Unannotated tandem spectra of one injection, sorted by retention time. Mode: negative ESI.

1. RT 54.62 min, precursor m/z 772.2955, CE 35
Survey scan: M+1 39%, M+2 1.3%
306.201,11;
563.422,7;
565.032,18;
575.295,37;
593.225,9;
687.315,5;
693.564,4;
705.363,8;
723.399,8;
727.225,5;
729.192,19;
737.216,5;
741.224,100;
755.244,9

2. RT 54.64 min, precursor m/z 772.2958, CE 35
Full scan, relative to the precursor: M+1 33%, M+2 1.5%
306.097,4;
564.297,15;
588.282,1;
652.252,3;
692.295,1;
694.558,1;
704.374,2;
707.048,1;
722.206,7;
726.543,1;
727.475,7;
728.401,4;
740.149,100;
754.206,8

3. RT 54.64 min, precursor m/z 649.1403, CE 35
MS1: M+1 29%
376.292,2;
405.335,2;
417.368,2;
473.328,8;
477.441,2;
559.172,2;
586.972,6;
596.284,2;
602.868,4;
605.290,100;
607.425,7;
630.378,3;
631.370,5;
634.692,2

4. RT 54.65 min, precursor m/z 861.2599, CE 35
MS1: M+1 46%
283.119,5;
327.209,8;
339.255,4;
341.117,3;
359.166,19;
373.204,5;
401.293,6;
431.146,4;
443.187,37;
471.191,4;
503.218,100;
517.218,6;
816.279,7;
829.362,9

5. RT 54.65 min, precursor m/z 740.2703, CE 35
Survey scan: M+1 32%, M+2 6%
254.101,16;
272.134,21;
273.121,14;
306.072,21;
564.351,20;
565.265,100;
623.325,19;
641.295,12;
679.364,13;
681.320,21;
693.247,21;
697.362,29;
705.345,74;
723.274,91

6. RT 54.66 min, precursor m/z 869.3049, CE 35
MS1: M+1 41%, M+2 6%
254.130,7;
272.110,21;
291.235,32;
304.115,33;
323.344,6;
562.233,8;
564.220,26;
596.217,100;
597.296,32;
740.281,77;
741.263,28;
825.361,6;
851.271,66;
852.403,27

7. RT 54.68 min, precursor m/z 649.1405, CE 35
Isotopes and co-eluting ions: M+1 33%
267.244,1;
311.196,4;
313.205,3;
395.466,1;
399.287,3;
473.513,10;
534.255,2;
577.099,2;
586.889,3;
603.815,2;
605.302,100;
607.314,3;
630.762,5;
631.434,6

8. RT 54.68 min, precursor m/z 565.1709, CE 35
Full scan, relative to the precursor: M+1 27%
271.220,22;
314.151,11;
315.156,29;
355.203,6;
368.148,6;
369.260,64;
385.164,30;
386.158,28;
491.250,37;
503.308,6;
505.312,7;
521.208,12;
535.299,100;
547.284,9

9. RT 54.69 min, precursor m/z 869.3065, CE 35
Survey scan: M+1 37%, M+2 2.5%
254.173,8;
272.072,24;
291.223,30;
304.176,32;
562.088,5;
564.201,29;
565.430,13;
596.209,100;
597.310,21;
722.396,7;
740.292,76;
741.342,29;
851.327,55;
852.371,19

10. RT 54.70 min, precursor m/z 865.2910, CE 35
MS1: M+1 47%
311.051,69;
357.188,39;
411.208,30;
503.215,7;
504.605,7;
505.407,100;
507.297,32;
517.178,28;
535.331,44;
539.304,12;
553.207,97;
817.345,6;
821.246,6;
846.254,8

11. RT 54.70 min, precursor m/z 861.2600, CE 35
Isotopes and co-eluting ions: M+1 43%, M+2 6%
313.244,4;
327.112,4;
339.141,5;
359.144,21;
373.033,4;
401.279,10;
443.266,39;
457.277,5;
503.279,100;
517.456,10;
816.255,7;
817.271,6;
829.364,11;
843.181,4

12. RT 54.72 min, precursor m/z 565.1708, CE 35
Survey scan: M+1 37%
256.125,7;
271.186,22;
314.203,10;
315.157,27;
368.234,6;
369.223,54;
385.173,30;
386.185,21;
491.268,34;
503.354,7;
505.273,7;
521.316,8;
535.233,100;
547.251,9

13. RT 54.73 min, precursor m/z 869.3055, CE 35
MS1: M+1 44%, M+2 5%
254.289,8;
272.172,19;
291.205,25;
304.180,31;
323.292,8;
564.279,30;
565.373,7;
578.179,7;
596.233,100;
597.334,27;
740.255,89;
741.339,25;
851.277,57;
852.400,22

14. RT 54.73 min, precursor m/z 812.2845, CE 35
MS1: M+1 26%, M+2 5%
375.255,3;
452.193,3;
468.224,2;
486.259,14;
504.196,38;
520.178,3;
538.202,20;
636.451,3;
683.418,2;
740.217,8;
760.494,3;
768.431,2;
776.397,8;
794.278,100

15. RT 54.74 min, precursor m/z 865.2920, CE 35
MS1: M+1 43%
311.152,83;
343.186,13;
357.243,45;
411.265,29;
502.972,6;
504.155,6;
505.332,100;
507.257,24;
517.325,27;
520.952,6;
535.219,48;
553.277,81;
846.450,10;
847.321,10

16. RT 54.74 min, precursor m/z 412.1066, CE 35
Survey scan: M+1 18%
162.028,100;
220.046,3;
269.300,3;
283.142,6;
298.239,3;
325.099,5;
334.231,4;
340.951,7;
357.689,3;
367.951,35;
379.149,3;
391.347,5;
392.259,11;
394.395,3

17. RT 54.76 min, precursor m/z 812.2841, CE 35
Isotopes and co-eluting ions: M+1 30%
375.215,2;
442.322,2;
460.209,2;
486.223,11;
504.303,31;
520.203,3;
538.209,19;
576.289,1;
740.252,7;
760.449,2;
768.259,2;
776.350,6;
778.511,1;
794.348,100

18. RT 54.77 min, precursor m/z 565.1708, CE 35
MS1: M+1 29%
271.219,17;
314.119,9;
315.202,28;
324.215,7;
368.217,9;
369.281,52;
385.104,29;
386.171,21;
491.314,36;
505.296,9;
517.177,8;
521.331,11;
535.227,100;
547.317,9

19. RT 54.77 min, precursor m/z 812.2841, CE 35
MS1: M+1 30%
375.127,4;
486.312,16;
504.254,33;
505.242,13;
506.337,5;
520.232,13;
538.198,100;
539.248,10;
545.235,7;
741.296,4;
742.382,5;
780.421,4;
795.314,57;
796.325,52

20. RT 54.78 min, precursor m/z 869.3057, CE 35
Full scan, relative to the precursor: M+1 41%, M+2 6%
272.235,50;
291.231,37;
304.143,31;
306.162,31;
564.270,56;
565.319,27;
596.169,38;
597.267,100;
598.299,89;
741.295,100;
742.377,63;
827.572,20;
852.225,55;
853.329,74

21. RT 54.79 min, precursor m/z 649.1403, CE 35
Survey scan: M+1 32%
306.046,14;
310.855,6;
314.253,6;
337.308,8;
417.057,10;
473.423,6;
486.177,7;
488.568,6;
521.418,8;
603.331,8;
604.017,7;
606.329,100;
631.629,17;
632.669,10

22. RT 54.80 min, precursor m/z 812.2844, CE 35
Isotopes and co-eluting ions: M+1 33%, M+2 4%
375.288,2;
417.291,2;
460.296,1;
486.199,10;
504.283,37;
520.258,2;
538.219,18;
740.276,8;
760.262,2;
767.166,3;
768.222,1;
776.409,6;
778.475,2;
794.320,100

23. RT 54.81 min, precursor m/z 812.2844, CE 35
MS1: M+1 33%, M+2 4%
375.147,10;
486.246,15;
504.242,42;
505.279,12;
520.118,12;
538.208,100;
539.298,9;
540.287,5;
545.251,8;
632.267,4;
777.325,5;
778.364,7;
795.333,74;
796.305,66

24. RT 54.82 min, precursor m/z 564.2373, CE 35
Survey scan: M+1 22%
269.039,23;
270.114,32;
272.171,2;
315.309,4;
369.206,4;
385.169,2;
395.341,2;
432.225,6;
468.313,4;
486.202,9;
491.289,2;
502.338,2;
520.266,100;
535.267,8

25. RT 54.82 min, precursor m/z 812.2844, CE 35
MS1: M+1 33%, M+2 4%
417.335,3;
486.257,10;
504.249,39;
505.308,12;
520.219,3;
538.250,22;
539.351,6;
545.233,4;
740.374,9;
741.410,4;
776.314,7;
777.389,4;
794.332,100;
795.309,50

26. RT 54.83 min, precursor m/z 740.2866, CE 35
254.085,10;
272.138,7;
288.206,12;
306.187,100;
564.228,27;
622.325,15;
640.234,9;
642.234,4;
678.109,6;
680.211,6;
692.410,6;
696.256,69;
704.276,29;
722.241,51

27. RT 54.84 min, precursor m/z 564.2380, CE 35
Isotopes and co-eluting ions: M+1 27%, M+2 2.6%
269.051,9;
270.101,12;
306.187,1;
369.305,2;
395.247,2;
432.174,4;
444.176,2;
468.430,3;
486.258,6;
491.259,1;
502.266,3;
520.279,100;
535.285,2;
546.951,1

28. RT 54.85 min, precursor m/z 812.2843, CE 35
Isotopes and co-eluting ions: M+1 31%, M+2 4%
375.280,9;
486.232,14;
487.271,5;
504.218,40;
505.320,21;
506.230,5;
520.153,13;
538.240,100;
539.237,7;
540.270,4;
545.359,5;
741.431,6;
795.303,71;
796.323,53

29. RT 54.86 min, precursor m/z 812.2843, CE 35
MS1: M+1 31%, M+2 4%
375.259,3;
417.231,3;
486.219,11;
487.166,3;
504.210,39;
505.357,8;
538.214,18;
539.211,4;
740.304,8;
741.378,4;
776.329,7;
777.360,3;
794.300,100;
795.294,38

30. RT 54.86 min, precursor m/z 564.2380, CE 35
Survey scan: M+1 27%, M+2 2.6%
271.193,14;
314.204,7;
315.201,15;
324.073,4;
369.202,35;
385.170,13;
386.187,12;
491.377,25;
503.348,4;
505.254,4;
520.412,24;
521.330,100;
535.296,58;
547.179,7

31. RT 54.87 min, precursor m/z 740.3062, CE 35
254.096,6;
272.128,8;
288.215,5;
306.157,100;
468.064,5;
564.240,23;
622.330,13;
640.451,6;
664.216,6;
680.396,7;
692.197,7;
696.390,53;
704.362,24;
722.256,64

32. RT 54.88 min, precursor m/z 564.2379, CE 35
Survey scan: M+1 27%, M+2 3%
269.128,5;
270.186,5;
395.216,2;
468.355,2;
486.377,5;
502.207,4;
520.291,100

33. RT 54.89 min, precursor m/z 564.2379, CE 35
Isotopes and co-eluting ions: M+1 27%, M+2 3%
271.166,5;
315.231,8;
369.160,17;
385.267,6;
386.110,4;
461.082,2;
469.305,3;
487.312,7;
491.260,8;
503.299,7;
520.299,23;
521.304,100;
535.310,21;
547.240,3

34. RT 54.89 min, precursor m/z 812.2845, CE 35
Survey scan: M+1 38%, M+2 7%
375.313,3;
486.219,14;
504.226,46;
505.243,9;
520.265,4;
538.235,21;
539.127,5;
545.267,4;
740.339,8;
741.378,5;
776.260,5;
777.286,3;
794.321,100;
795.328,43

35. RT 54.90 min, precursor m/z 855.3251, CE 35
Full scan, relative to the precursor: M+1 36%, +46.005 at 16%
253.988,33;
272.082,28;
306.149,89;
379.280,39;
380.272,9;
395.250,25;
497.089,7;
547.254,18;
548.251,100;
582.392,8;
726.338,25;
793.136,11;
811.506,13;
837.254,22

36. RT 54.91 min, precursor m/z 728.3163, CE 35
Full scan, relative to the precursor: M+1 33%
306.043,1;
364.302,1;
382.165,3;
400.374,4;
416.099,7;
434.215,100;
504.330,1;
710.357,7

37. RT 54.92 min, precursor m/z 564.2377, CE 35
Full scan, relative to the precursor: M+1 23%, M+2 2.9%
271.141,3;
314.232,1;
315.279,2;
369.177,4;
385.259,2;
396.228,1;
469.207,3;
487.403,5;
491.206,3;
503.405,3;
520.331,12;
521.300,100;
535.308,9;
547.380,2

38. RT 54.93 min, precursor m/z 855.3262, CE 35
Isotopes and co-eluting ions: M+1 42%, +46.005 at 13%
254.121,23;
272.191,28;
288.184,11;
306.109,100;
379.168,44;
380.239,7;
395.052,9;
547.317,13;
548.337,96;
582.266,12;
726.365,42;
811.311,17;
836.290,7;
837.351,43

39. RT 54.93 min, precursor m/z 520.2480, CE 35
260.124,1;
294.191,2;
317.219,2;
360.346,2;
361.240,13;
367.308,3;
395.241,85;
411.344,6;
424.484,6;
442.480,5;
468.323,24;
474.351,4;
486.288,100;
502.308,4

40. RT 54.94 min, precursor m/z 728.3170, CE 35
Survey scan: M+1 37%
325.052,1;
382.280,4;
400.313,3;
416.257,5;
434.218,100;
504.073,2;
523.404,1;
710.381,7

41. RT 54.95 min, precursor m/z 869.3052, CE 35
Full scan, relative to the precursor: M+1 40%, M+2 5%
272.208,30;
291.169,31;
292.278,25;
304.045,33;
564.303,51;
565.304,29;
596.251,30;
597.333,100;
598.352,81;
741.235,80;
742.421,96;
827.352,24;
852.310,46;
853.291,75

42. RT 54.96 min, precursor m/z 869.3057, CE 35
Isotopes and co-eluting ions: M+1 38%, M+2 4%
254.080,8;
272.079,22;
291.151,36;
304.174,34;
306.176,6;
323.256,6;
479.299,6;
564.235,35;
596.276,92;
673.168,9;
740.334,100;
825.396,8;
850.757,15;
851.419,45

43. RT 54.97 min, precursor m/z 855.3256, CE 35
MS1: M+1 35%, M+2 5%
254.117,18;
272.194,38;
275.252,7;
288.105,12;
306.127,100;
335.158,7;
379.169,34;
497.318,12;
547.491,21;
548.371,92;
582.151,9;
726.205,34;
836.403,12;
837.148,39

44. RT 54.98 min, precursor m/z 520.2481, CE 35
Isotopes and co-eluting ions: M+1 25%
294.141,3;
317.322,3;
355.391,2;
361.251,14;
367.395,3;
395.140,93;
411.287,3;
424.384,2;
442.346,2;
445.437,2;
468.373,19;
474.474,3;
486.362,100;
502.258,9

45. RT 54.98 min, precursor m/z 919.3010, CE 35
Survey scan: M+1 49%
540.360,28;
689.817,23;
690.523,33;
701.361,28;
720.247,41;
721.252,25;
722.256,41;
736.619,23;
857.139,22;
871.701,25;
875.535,32;
900.363,100;
901.315,63;
904.328,30

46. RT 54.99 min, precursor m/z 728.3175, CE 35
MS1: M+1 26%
238.075,1;
364.239,2;
382.260,4;
400.346,3;
416.103,5;
434.234,100;
504.349,2;
530.242,1;
684.352,1;
710.289,8

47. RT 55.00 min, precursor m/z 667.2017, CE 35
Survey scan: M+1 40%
219.195,10;
295.992,5;
306.719,6;
311.215,63;
322.091,15;
323.152,29;
325.163,28;
337.149,71;
341.200,8;
355.109,30;
517.290,16;
623.400,7;
637.270,100;
649.242,47

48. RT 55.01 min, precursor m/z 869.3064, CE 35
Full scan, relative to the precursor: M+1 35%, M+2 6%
272.122,19;
291.249,27;
304.191,40;
323.163,7;
467.304,5;
479.326,4;
564.344,30;
596.298,100;
673.236,17;
722.337,6;
740.288,74;
838.896,4;
850.486,8;
851.288,58

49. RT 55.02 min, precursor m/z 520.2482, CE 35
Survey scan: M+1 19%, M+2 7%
294.003,5;
316.836,3;
360.208,3;
361.151,15;
366.990,2;
393.231,2;
395.195,88;
411.197,2;
424.400,6;
442.316,2;
468.382,31;
474.277,4;
486.373,100;
502.272,7

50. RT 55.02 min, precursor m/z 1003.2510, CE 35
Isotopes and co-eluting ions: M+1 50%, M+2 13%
661.450,24;
794.429,43;
833.434,18;
843.228,21;
855.250,33;
873.377,100;
874.400,21;
940.858,25;
941.475,19;
952.250,53;
958.611,75;
970.270,62;
971.486,27;
984.311,92

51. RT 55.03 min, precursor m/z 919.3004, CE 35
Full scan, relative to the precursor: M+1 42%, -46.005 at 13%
546.385,20;
559.235,22;
564.423,15;
722.565,16;
739.530,21;
776.516,18;
794.588,13;
797.418,15;
829.940,17;
870.404,15;
874.568,29;
875.528,25;
887.286,15;
900.671,100

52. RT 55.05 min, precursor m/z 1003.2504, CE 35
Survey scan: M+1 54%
504.523,22;
794.384,75;
848.291,15;
855.421,24;
873.422,100;
928.533,15;
930.779,31;
934.720,31;
939.093,27;
956.755,25;
958.349,22;
970.356,67;
980.960,36;
984.528,24

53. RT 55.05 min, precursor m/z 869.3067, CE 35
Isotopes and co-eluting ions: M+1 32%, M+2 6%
272.143,29;
291.264,27;
304.051,29;
306.254,6;
323.205,7;
564.363,29;
593.287,7;
596.263,100;
673.214,18;
740.232,69;
825.491,10;
839.049,6;
850.787,11;
851.435,35

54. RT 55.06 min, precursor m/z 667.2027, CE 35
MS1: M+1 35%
219.145,10;
292.291,8;
307.190,12;
311.149,73;
322.159,11;
323.201,23;
325.196,29;
337.221,73;
341.229,11;
355.191,36;
517.266,11;
637.262,100;
639.310,10;
649.248,41

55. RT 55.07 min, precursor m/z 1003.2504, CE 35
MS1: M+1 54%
722.508,37;
795.425,27;
833.491,26;
874.240,100;
880.030,31;
899.190,28;
911.737,47;
935.271,30;
955.656,32;
959.435,34;
967.418,36;
971.208,38;
985.631,68;
986.477,64

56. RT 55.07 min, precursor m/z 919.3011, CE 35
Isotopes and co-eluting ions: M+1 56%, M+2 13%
391.337,53;
533.317,28;
541.522,27;
691.596,39;
721.382,100;
736.485,38;
776.114,23;
844.015,41;
857.509,45;
875.207,77;
887.173,83;
889.298,81;
900.708,27;
901.327,66

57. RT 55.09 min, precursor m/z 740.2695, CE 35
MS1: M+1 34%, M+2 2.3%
254.151,3;
272.209,9;
288.144,2;
291.264,3;
306.150,17;
564.280,100;
640.383,4;
678.365,2;
680.301,3;
692.285,11;
696.312,4;
704.269,25;
721.552,4;
722.315,19

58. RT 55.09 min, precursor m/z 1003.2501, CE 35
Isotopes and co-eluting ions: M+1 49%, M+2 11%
537.922,39;
689.591,31;
694.666,27;
794.458,79;
803.155,60;
834.856,32;
855.371,63;
873.195,46;
883.604,27;
958.781,80;
959.477,44;
970.339,47;
984.371,42;
985.317,100

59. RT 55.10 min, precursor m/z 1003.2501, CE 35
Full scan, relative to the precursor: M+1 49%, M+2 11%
528.219,43;
743.961,39;
822.464,39;
856.417,34;
874.325,41;
882.282,38;
920.407,41;
931.419,61;
941.889,70;
953.220,61;
959.270,100;
960.345,60;
963.581,38;
985.075,87

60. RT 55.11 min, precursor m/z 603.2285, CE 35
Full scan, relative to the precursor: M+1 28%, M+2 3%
293.031,50;
319.081,20;
395.311,11;
440.265,18;
457.302,13;
471.964,11;
475.470,28;
483.538,12;
507.009,17;
525.169,9;
545.337,10;
557.074,100;
559.189,33;
586.504,9

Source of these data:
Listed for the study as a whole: Petroselinum crispum, blank sample
MS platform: LTQ-FT (Thermo Fisher Scientific)
Sample: tissue: root; cultivar: Paramount; organism: Petroselinum crispum; treatment: cultivation shelf grown
Data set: LC-MS analysis of parsley
